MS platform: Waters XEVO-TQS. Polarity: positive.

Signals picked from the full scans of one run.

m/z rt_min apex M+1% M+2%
139.998 13.68 5.4e5 - -
433.092 13.68 5.3e5 - -
505.742 13.68 5.2e5 - -
119.067 13.68 4.8e5 - -
278.576 13.68 4.6e5 - -
268.975 13.73 9.9e5 - -
148.703 13.73 8.6e5 - -
181.091 13.73 8.4e5 - -
279.152 13.73 5.7e5 - -
279.216 13.73 5.6e5 - -
149.791 13.73 5.1e5 - -
231.082 13.79 1.4e6 - -
268.783 13.79 9.9e5 - -
433.028 13.79 7.1e5 - -
336.824 13.79 4.7e5 - -
117.531 13.84 1.2e6 - -
148.831 13.84 1.2e6 - -
119.836 13.84 9.6e5 - -
120.156 13.84 7.4e5 - -
190.949 13.84 6.4e5 - -
190.885 13.84 6.0e5 - -
514.319 13.84 5.1e5 - -
465.544 13.84 4.6e5 - -
359.227 13.84 4.2e5 - -
119.708 13.89 7.3e5 - -
140.190 13.89 6.8e5 - -
493.324 13.89 6.6e5 - -
489.867 13.89 5.5e5 - -
119.131 13.89 5.1e5 - -
416.962 13.89 5.0e5 - -
139.486 13.89 4.8e5 - -
164.897 13.89 4.4e5 - -
268.719 13.94 1.4e6 - -
422.659 13.94 6.6e5 - -
358.650 13.94 6.1e5 - -
190.629 13.94 4.5e5 - -
278.832 14.00 8.8e5 - -
515.023 14.00 8.0e5 - -
465.992 14.00 6.5e5 - -
161.825 14.00 3.9e5 - -
435.140 14.00 3.9e5 - -
394.623 14.05 1.1e6 - -
466.248 14.05 8.3e5 - -
422.979 14.05 6.2e5 - -
139.806 14.05 5.7e5 - -
230.954 14.10 1.6e6 - -
230.634 14.10 1.2e6 - -
166.818 14.10 1.1e6 - -
466.184 14.10 6.6e5 - -
432.708 14.10 6.1e5 - -
467.080 14.10 5.9e5 - -
422.723 14.10 4.9e5 - -
564.373 14.10 4.6e5 - -
150.111 14.10 3.8e5 - -
278.704 14.10 3.7e5 - -
466.312 14.15 7.7e5 - -
279.024 14.15 6.7e5 - -
119.003 14.15 6.4e5 - -
139.742 14.15 4.8e5 - -
422.595 14.21 6.4e5 - -
119.772 14.26 7.8e5 - -
466.440 14.26 6.0e5 - -
350.713 14.26 5.0e5 - -
230.890 14.31 9.0e5 - -
268.847 14.31 8.8e5 - -
466.056 14.31 6.4e5 - -
492.812 14.31 6.3e5 - -
385.918 14.31 3.0e5 - -
139.550 14.37 7.1e5 - -
149.279 14.37 4.7e5 - -
494.220 14.37 3.2e5 - -
230.954 14.42 1.6e6 - -
514.959 14.42 8.3e5 - -
139.870 14.42 7.3e5 - -
268.527 14.42 7.1e5 - -
448.710 14.42 7.0e5 - -
166.562 14.42 6.8e5 - -
492.940 14.47 1.2e6 - -
231.146 14.47 1.2e6 - -
120.028 14.47 8.2e5 - -
119.964 14.47 8.1e5 - -
465.736 14.47 7.8e5 - -
492.876 14.47 7.5e5 - -
406.785 14.47 3.7e5 - -
514.831 14.52 1.2e6 - -
166.882 14.52 1.1e6 - -
514.639 14.52 1.1e6 - -
231.210 14.52 9.0e5 - -
166.498 14.52 6.9e5 - -
423.043 14.52 5.6e5 - -
120.156 14.52 5.1e5 - -
148.639 14.58 1.1e6 - -
433.028 14.58 5.4e5 - -
139.678 14.58 4.6e5 - -
422.083 14.63 2.0e6 - -
166.946 14.63 8.7e5 - -
434.820 14.63 5.6e5 - -
148.703 14.68 8.8e5 - -
492.620 14.68 6.4e5 - -
396.095 14.73 1.3e6 - -
421.507 14.73 8.3e5 - -
422.147 14.79 1.7e6 - -
395.263 14.84 1.4e6 - -
269.295 14.89 2.6e6 - -
268.783 14.89 2.3e6 - -
269.167 14.89 2.2e6 - -
269.103 14.89 2.1e6 - -
268.911 14.89 2.0e6 - -
422.275 14.89 1.9e6 - -
421.955 14.89 1.8e6 - -
395.071 14.89 1.6e6 - -
149.087 14.89 1.2e6 - -
524.944 14.89 1.2e6 - -
358.971 14.95 3.8e6 - -
358.394 14.95 3.6e6 - -
359.227 14.95 3.3e6 - -
358.458 14.95 3.1e6 - -
422.019 14.95 3.1e6 - -
359.099 14.95 2.8e6 - -
532.241 14.95 2.5e6 - -
268.975 14.95 2.5e6 - -
117.531 14.95 2.4e6 - -
269.231 14.95 2.1e6 - -
268.847 14.95 2.0e6 - -
422.211 14.95 1.9e6 - -
358.330 14.95 1.9e6 - -
268.719 14.95 1.6e6 - -
250.668 14.95 1.4e6 - -
252.461 14.95 1.3e6 - -
149.023 14.95 1.2e6 - -
251.053 14.95 1.2e6 - -
394.687 14.95 1.1e6 - -
488.715 14.95 9.7e5 - -
511.886 14.95 9.2e5 - -
269.359 15.00 1.9e6 - -
250.540 15.00 1.2e6 - -
421.763 15.05 2.2e6 - -
394.879 15.05 1.8e6 - -
269.039 15.05 1.6e6 - -
267.375 15.05 1.5e6 - -
394.751 15.05 1.4e6 - -
395.199 15.05 1.2e6 - -
421.699 15.05 1.2e6 - -
385.854 15.05 9.5e5 - -
338.296 15.10 2.3e6 - -
250.860 15.10 1.6e6 - -
252.589 15.10 1.2e6 - -
181.155 15.16 4.4e6 - -
180.963 15.16 4.1e6 - -
181.027 15.16 4.1e6 - -
269.551 15.16 2.8e6 - -
269.871 15.16 2.3e6 - -
161.505 15.16 2.0e6 - -
374.397 15.16 1.9e6 - -
337.976 15.16 1.8e6 - -
337.912 15.16 1.8e6 - -
421.827 15.16 1.8e6 - -
374.140 15.16 1.6e6 - -
118.427 15.16 1.6e6 - -
394.943 15.16 1.5e6 - -
250.796 15.16 1.5e6 - -
374.332 15.16 1.3e6 - -
373.948 15.16 1.1e6 - -
361.851 15.21 4.3e6 - -
179.235 15.21 4.2e6 - -
178.531 15.21 3.9e6 - -
180.771 15.21 3.6e6 - -
181.219 15.21 3.5e6 - -
180.707 15.21 3.5e6 - -
362.299 15.21 3.4e6 - -
162.017 15.21 3.4e6 - -
180.579 15.21 3.4e6 - -
161.761 15.21 3.3e6 - -
267.823 15.21 3.2e6 - -
161.953 15.21 3.1e6 - -
268.015 15.21 3.0e6 - -
181.283 15.21 3.0e6 - -
162.081 15.21 2.7e6 - -
240.363 15.21 2.6e6 - -
179.299 15.21 2.5e6 - -
180.643 15.21 2.4e6 - -
269.423 15.21 2.4e6 - -
161.697 15.21 2.3e6 - -
252.781 15.21 2.2e6 - -
269.679 15.21 2.0e6 - -
374.012 15.21 2.0e6 - -
268.207 15.21 1.9e6 - -
178.467 15.21 1.9e6 - -
163.873 15.21 1.9e6 - -
395.135 15.21 1.7e6 - -
145.119 15.21 1.6e6 - -
326.198 15.21 1.5e6 - -
139.998 15.21 1.3e6 - -
191.653 15.21 1.1e6 - -
166.754 15.21 1.1e6 - -
362.235 15.26 4.4e6 - -
361.723 15.26 4.1e6 - -
362.171 15.26 3.9e6 - -
161.825 15.26 3.4e6 - -
361.979 15.26 3.0e6 - -
161.889 15.26 2.9e6 - -
362.427 15.26 2.9e6 - -
267.951 15.26 2.8e6 - -
267.759 15.26 2.7e6 - -
268.143 15.26 2.6e6 - -
161.633 15.26 2.4e6 - -
162.209 15.26 2.4e6 - -
362.555 15.26 2.2e6 - -
362.619 15.26 2.1e6 - -
362.491 15.26 2.1e6 - -
326.134 15.26 1.9e6 - -
326.454 15.26 1.8e6 - -
191.845 15.26 1.7e6 - -
250.604 15.26 1.7e6 - -
313.845 15.26 1.6e6 - -
252.717 15.26 1.5e6 - -
163.553 15.26 1.4e6 - -
144.991 15.26 1.4e6 - -
253.101 15.26 1.3e6 - -
182.052 15.31 4.3e6 - -
181.988 15.31 4.1e6 - -
180.899 15.31 3.4e6 - -
359.611 15.31 3.4e6 - -
162.145 15.31 2.8e6 - -
268.079 15.31 2.6e6 - -
180.515 15.31 2.3e6 - -
269.807 15.31 2.3e6 - -
161.569 15.31 2.0e6 - -
164.065 15.31 1.9e6 - -
252.909 15.31 1.8e6 - -
163.681 15.31 1.7e6 - -
144.799 15.31 1.6e6 - -
163.617 15.31 1.6e6 - -
144.543 15.31 1.6e6 - -
144.607 15.31 1.6e6 - -
457.991 15.31 1.5e6 - -
144.671 15.31 1.5e6 - -
145.055 15.31 1.4e6 - -
164.001 15.31 1.4e6 - -
163.745 15.31 1.3e6 - -
338.424 15.31 1.3e6 - -
162.273 15.31 1.1e6 - -
721.898 15.39 4.2e6 - -
721.833 15.39 3.4e6 - -
181.732 15.39 2.9e6 - -
179.363 15.39 2.2e6 - -
267.503 15.39 2.0e6 - -
164.129 15.39 1.9e6 - -
394.815 15.39 1.7e6 - -
458.375 15.39 1.6e6 - -
337.784 15.39 1.6e6 - -
163.809 15.39 1.5e6 - -
144.927 15.39 1.3e6 - -
723.178 15.39 1.3e6 - -
269.743 15.44 3.3e6 - -
338.168 15.44 2.2e6 - -
144.863 15.44 1.8e6 - -
338.104 15.44 1.7e6 - -
250.924 15.44 1.7e6 - -
337.848 15.44 1.6e6 - -
354.170 15.44 1.1e6 - -
267.567 15.49 2.0e6 - -
338.040 15.49 2.0e6 - -
514.319 15.49 1.8e6 - -
368.444 15.49 1.5e6 - -
514.447 15.49 1.4e6 - -
395.071 15.49 1.1e6 - -
514.255 15.49 1.0e6 - -
368.124 15.54 3.3e6 - -
514.511 15.54 2.2e6 - -
763.055 15.54 2.1e6 - -
270.255 15.54 1.9e6 - -
338.232 15.54 1.9e6 - -
313.653 15.54 1.7e6 - -
763.119 15.54 1.5e6 - -
250.988 15.54 1.2e6 - -
514.383 15.54 1.1e6 - -
337.720 15.54 1.0e6 - -
312.116 15.54 9.7e5 - -
762.863 15.54 9.4e5 - -
269.615 15.60 2.6e6 - -
267.695 15.60 2.6e6 - -
763.311 15.60 1.9e6 - -
338.360 15.60 1.5e6 - -
762.927 15.60 1.4e6 - -
368.700 15.60 9.1e5 - -
486.411 15.60 8.7e5 - -
313.781 15.65 1.5e6 - -
367.164 15.65 1.5e6 - -
394.687 15.65 8.3e5 - -
366.715 15.70 1.7e6 - -
368.252 15.70 1.6e6 - -
252.973 15.70 9.9e5 - -
267.439 15.75 2.2e6 - -
268.207 15.75 1.8e6 - -
421.699 15.75 1.3e6 - -
358.330 15.75 1.2e6 - -
367.228 15.75 1.1e6 - -
268.271 15.75 8.6e5 - -
270.063 15.81 2.5e6 - -
395.007 15.81 1.3e6 - -
370.044 15.81 9.9e5 - -
267.631 15.86 2.9e6 - -
313.909 15.86 1.4e6 - -
367.932 15.91 1.2e6 - -
354.042 15.91 1.1e6 - -
269.935 16.02 2.3e6 - -
368.060 16.02 1.7e6 - -
366.779 16.02 1.4e6 - -
267.375 16.02 1.3e6 - -
353.978 16.02 1.2e6 - -
366.651 16.07 1.4e6 - -
550.163 16.18 2.5e6 - -
278.512 16.18 1.5e6 - -
361.979 16.18 1.4e6 - -
368.316 16.18 1.4e6 - -
456.967 16.23 1.7e6 - -
178.467 16.23 1.6e6 - -
267.887 16.28 3.0e6 - -
359.163 16.33 3.3e6 - -
796.147 16.33 2.9e6 - -
550.611 16.33 2.3e6 - -
796.467 16.39 3.8e6 - -
796.595 16.39 3.2e6 - -
796.531 16.39 2.9e6 - -
811.189 16.39 2.9e6 - -
824.119 16.44 4.4e6 - -
810.485 16.44 4.3e6 - -
336.568 16.44 4.2e6 - -
810.357 16.44 4.2e6 - -
796.275 16.44 4.2e6 - -
333.751 16.44 4.0e6 - -
810.549 16.44 3.9e6 - -
796.403 16.44 3.9e6 - -
810.677 16.44 3.3e6 - -
810.165 16.44 3.3e6 - -
809.973 16.44 3.2e6 - -
811.381 16.44 2.9e6 - -
434.948 16.44 2.9e6 - -
434.884 16.44 2.5e6 - -
551.251 16.44 2.4e6 - -
810.613 16.49 4.3e6 - -
825.335 16.49 4.0e6 - -
824.695 16.49 4.0e6 - -
824.823 16.49 3.9e6 - -
824.631 16.49 3.8e6 - -
796.339 16.49 3.5e6 - -
407.745 16.49 3.4e6 - -
825.271 16.49 3.3e6 - -
407.873 16.49 2.9e6 - -
810.037 16.49 2.8e6 - -
358.906 16.55 4.2e6 - -
824.055 16.55 3.6e6 - -
166.882 16.55 3.3e6 - -
825.399 16.55 3.2e6 - -
333.943 16.55 3.2e6 - -
336.504 16.55 3.1e6 - -
149.023 16.55 3.1e6 - -
224.041 16.55 3.1e6 - -
59.028 16.55 2.9e6 - -
824.183 16.60 4.3e6 - -
824.759 16.60 4.2e6 - -
190.885 16.60 4.0e6 - -
337.336 16.60 3.7e6 - -
275.952 16.60 3.3e6 - -
191.141 16.60 2.9e6 - -
154.208 16.60 2.8e6 - -
358.714 16.60 2.8e6 - -
223.849 16.60 2.7e6 - -
126.876 16.60 2.4e6 - -
164.897 16.65 3.6e6 - -
358.778 16.65 3.6e6 - -
167.074 16.65 3.4e6 - -
141.726 16.65 2.9e6 - -
191.205 16.65 2.8e6 - -
347.001 16.65 2.8e6 - -
353.914 16.65 2.8e6 - -
151.840 16.65 2.7e6 - -
358.971 16.70 4.4e6 - -
146.591 16.70 4.1e6 - -
358.650 16.70 4.0e6 - -
183.140 16.70 3.7e6 - -
337.912 16.70 3.6e6 - -
182.820 16.70 3.4e6 - -
154.144 16.70 3.3e6 - -
194.789 16.70 3.1e6 - -
142.046 16.76 4.1e6 - -
334.263 16.76 3.7e6 - -
207.015 16.76 3.4e6 - -
359.034 16.76 3.3e6 - -
408.129 16.76 3.3e6 - -
407.937 16.76 3.1e6 - -
309.748 16.76 3.0e6 - -
158.240 16.76 2.9e6 - -
154.016 16.76 2.7e6 - -
117.723 16.81 3.6e6 - -
338.232 16.81 3.5e6 - -
337.976 16.81 3.4e6 - -
167.778 16.81 3.4e6 - -
338.296 16.81 3.2e6 - -
